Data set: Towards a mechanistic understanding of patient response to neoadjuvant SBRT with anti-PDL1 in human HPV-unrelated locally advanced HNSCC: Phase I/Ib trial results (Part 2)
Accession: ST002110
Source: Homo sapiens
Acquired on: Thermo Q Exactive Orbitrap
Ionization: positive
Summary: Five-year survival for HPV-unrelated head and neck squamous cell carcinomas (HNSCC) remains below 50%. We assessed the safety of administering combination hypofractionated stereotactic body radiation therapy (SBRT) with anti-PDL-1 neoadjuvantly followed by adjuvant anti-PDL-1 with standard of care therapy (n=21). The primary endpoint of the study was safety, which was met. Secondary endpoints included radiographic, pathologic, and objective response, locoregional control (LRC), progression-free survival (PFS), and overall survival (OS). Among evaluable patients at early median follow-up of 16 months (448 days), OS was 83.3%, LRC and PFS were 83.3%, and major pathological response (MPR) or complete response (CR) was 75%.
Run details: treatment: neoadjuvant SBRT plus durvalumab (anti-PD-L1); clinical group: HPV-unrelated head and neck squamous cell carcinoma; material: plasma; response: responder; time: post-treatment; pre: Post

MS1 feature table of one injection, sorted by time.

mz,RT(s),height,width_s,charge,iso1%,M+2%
696.019,68,2.6e4,4,-,-,-
136.925,68,2.2e4,3,-,-,-
214.988,69,2.6e4,2,-,-,-
167.056,69,4.1e4,14,-,-,-
138.480,69,3.7e4,37,-,-,-
252.943,69,2.9e4,23,-,-,-
102.535,69,2.6e4,4,-,-,-
70.492,69,2.6e4,3,-,-,-
110.009,69,2.5e4,2,-,-,-
132.035,70,5.6e4,18,-,-,-
172.018,70,3.2e4,30,-,-,-
94.545,70,2.8e4,3,-,-,-
185.153,70,2.7e4,3,-,-,-
370.023,71,1.6e5,37,-,-,-
201.008,71,1.4e5,17,-,-,-
355.024,71,1.4e5,47,-,-,-
338.015,71,6.1e4,43,-,-,-
198.017,71,3.1e4,15,-,-,-
124.977,71,3.1e4,7,-,-,-
153.033,71,2.9e4,16,-,-,-
229.011,71,2.8e4,6,-,-,-
153.127,71,2.7e4,6,-,-,-
143.997,71,1.0e5,35,-,-,-
397.071,71,6.8e4,20,-,-,-
101.011,71,4.2e4,6,-,-,-
102.013,72,1.0e5,46,-,-,-
116.524,72,4.0e4,18,-,-,-
208.191,72,3.1e4,6,-,-,-
659.834,72,3.0e4,4,-,-,-
326.936,72,2.7e4,7,-,-,-
288.004,72,2.7e4,2,-,-,-
126.055,72,2.4e4,2,-,-,-
70.029,72,5.1e4,13,-,-,-
133.101,72,3.9e4,37,-,-,-
139.087,72,3.8e4,20,-,-,-
126.091,72,3.3e4,12,-,-,-
203.066,72,2.8e4,4,-,-,-
193.999,72,2.7e4,4,-,-,-
117.980,72,2.4e4,2,-,-,-
157.122,72,2.1e4,2,-,-,-
166.004,72,3.1e4,7,-,-,-
373.015,73,9.2e4,37,-,-,-
224.988,73,3.5e4,19,-,-,-
157.097,73,3.4e4,16,-,-,-
161.128,73,3.1e4,6,-,-,-
135.926,73,3.0e4,10,-,-,-
160.097,73,2.4e4,4,-,-,-
125.107,73,1.7e5,22,-,-,-
99.014,73,5.0e4,10,-,-,-
227.200,73,2.6e4,8,-,-,-
176.013,73,1.0e5,43,-,-,-
128.118,73,5.3e4,35,-,-,-
133.097,73,3.2e4,19,-,-,-
87.092,74,2.5e5,41,-,-,-
369.024,74,1.7e5,42,-,-,-
171.034,74,1.1e5,40,-,-,-
393.001,74,9.2e4,37,-,-,-
87.055,74,7.1e4,56,-,-,-
111.092,74,6.2e4,8,-,-,-
355.042,74,5.3e4,41,-,-,-
493.995,74,3.3e4,29,-,-,-
113.107,74,3.3e4,2,-,-,-
137.964,74,2.7e4,8,-,-,-
171.138,74,2.6e4,4,-,-,-
101.079,74,2.5e4,2,-,-,-
137.096,74,2.4e4,4,-,-,-
224.076,74,6.1e4,12,-,-,-
252.071,75,5.5e4,12,-,-,-
127.075,75,4.2e4,4,-,-,-
101.011,75,3.6e4,2,-,-,-
203.102,75,2.7e4,4,-,-,-
157.122,75,2.4e4,5,-,-,-
119.957,75,4.3e4,47,-,-,-
70.492,75,2.6e4,5,-,-,-
249.108,75,1.8e4,3,-,-,-
138.980,76,3.0e4,18,-,-,-
255.231,76,5.3e4,56,-,-,-
101.011,76,4.7e4,1,-,-,-
369.351,76,3.3e4,9,-,-,-
77.999,76,2.7e4,4,-,-,-
123.080,76,2.5e4,5,-,-,-
325.220,76,2.5e4,3,-,-,-
112.075,76,2.5e4,3,-,-,-
509.990,76,2.3e4,5,-,-,-
115.039,76,2.2e4,5,-,-,-
75.055,77,2.5e5,49,-,-,-
148.018,77,1.5e5,41,-,-,-
378.040,77,1.4e5,32,1,19,-
100.039,77,6.2e4,28,-,-,-
100.087,77,5.6e4,35,-,-,-
96.515,77,3.8e4,23,-,-,-
86.084,77,3.5e4,15,-,-,-
155.993,77,3.4e4,14,-,-,-
288.004,77,2.4e4,4,-,-,-
97.065,77,1.9e4,2,-,-,-
120.024,77,2.5e5,44,-,-,-
143.959,77,2.0e5,54,-,-,-
133.975,77,1.3e5,51,-,-,-
98.071,77,9.0e4,42,-,-,-
145.954,77,8.2e4,52,-,-,-
